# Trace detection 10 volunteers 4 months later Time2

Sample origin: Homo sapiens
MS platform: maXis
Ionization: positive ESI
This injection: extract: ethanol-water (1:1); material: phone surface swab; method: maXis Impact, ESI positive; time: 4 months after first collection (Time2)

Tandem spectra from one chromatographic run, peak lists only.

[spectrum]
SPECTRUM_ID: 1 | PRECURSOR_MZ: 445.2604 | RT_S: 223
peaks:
95.0920 [9]
168.0877 [9]
175.0738 [9]
203.0573 [9]
254.1428 [10]
265.9978 [10]
317.0976 [9]
402.2635 [13]
402.2682 [10]
445.2565 [100]

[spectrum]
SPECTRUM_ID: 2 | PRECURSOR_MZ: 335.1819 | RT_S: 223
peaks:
124.8605 [28]
220.0868 [27]
226.0703 [24]
251.1818 [26]
261.1422 [65]
274.1447 [31]
303.1601 [28]
317.0965 [25]
333.1674 [24]
335.1801 [100]

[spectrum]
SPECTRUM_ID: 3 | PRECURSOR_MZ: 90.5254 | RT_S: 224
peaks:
79.0182 [44]
88.0039 [17]
88.0200 [100]
88.1029 [14]

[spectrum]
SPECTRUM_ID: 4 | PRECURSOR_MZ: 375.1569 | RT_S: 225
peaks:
144.1035 [69]
172.1266 [73]
274.0329 [76]
277.0855 [77]
285.1571 [78]
297.1609 [70]
316.1170 [89]
359.2086 [92]
373.1673 [96]
373.1943 [100]

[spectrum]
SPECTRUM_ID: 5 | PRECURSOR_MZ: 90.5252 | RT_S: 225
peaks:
79.0173 [51]
86.9968 [44]
87.9293 [26]
88.0233 [100]

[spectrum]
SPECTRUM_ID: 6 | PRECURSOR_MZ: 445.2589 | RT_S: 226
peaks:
161.1353 [14]
166.0817 [14]
175.1557 [16]
177.0016 [15]
210.1256 [17]
427.2523 [21]
429.2254 [16]
443.2404 [27]
443.4634 [14]
445.2579 [100]

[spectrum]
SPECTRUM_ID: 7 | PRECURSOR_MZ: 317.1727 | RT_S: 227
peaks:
107.0498 [11]
163.0254 [14]
167.0368 [11]
177.0916 [12]
212.9972 [11]
229.0607 [13]
265.1257 [11]
276.1951 [12]
282.0803 [11]
317.1706 [100]

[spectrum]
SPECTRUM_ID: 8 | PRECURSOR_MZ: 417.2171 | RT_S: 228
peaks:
102.0663 [31]
155.0728 [27]
189.0897 [37]
203.1511 [32]
216.0919 [28]
225.0632 [28]
288.1788 [28]
345.1600 [36]
401.2367 [32]
417.2186 [100]

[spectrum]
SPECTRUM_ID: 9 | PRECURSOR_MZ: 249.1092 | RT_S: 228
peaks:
109.1480 [48]
133.1028 [45]
149.0622 [63]
163.0026 [45]
166.1711 [48]
205.1188 [52]
208.0910 [58]
212.0891 [45]
237.1093 [48]
249.1129 [100]

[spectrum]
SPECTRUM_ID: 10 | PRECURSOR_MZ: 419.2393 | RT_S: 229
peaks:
93.0729 [32]
133.0638 [47]
207.0616 [29]
345.1687 [54]
345.2106 [44]
373.1036 [30]
401.1527 [29]
401.2360 [44]
417.2216 [81]
419.2378 [100]

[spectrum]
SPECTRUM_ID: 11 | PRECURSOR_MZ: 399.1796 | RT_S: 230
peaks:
124.0814 [16]
170.9772 [15]
183.1143 [16]
196.1690 [16]
207.1390 [17]
234.0395 [16]
319.7226 [16]
391.0004 [16]
391.6736 [15]
399.1768 [100]

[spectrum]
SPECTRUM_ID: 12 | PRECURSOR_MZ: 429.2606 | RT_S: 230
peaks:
146.8279 [17]
167.0986 [18]
210.1546 [20]
281.1254 [18]
327.0665 [19]
345.2046 [27]
345.6725 [18]
421.1823 [20]
427.2237 [25]
429.2643 [100]
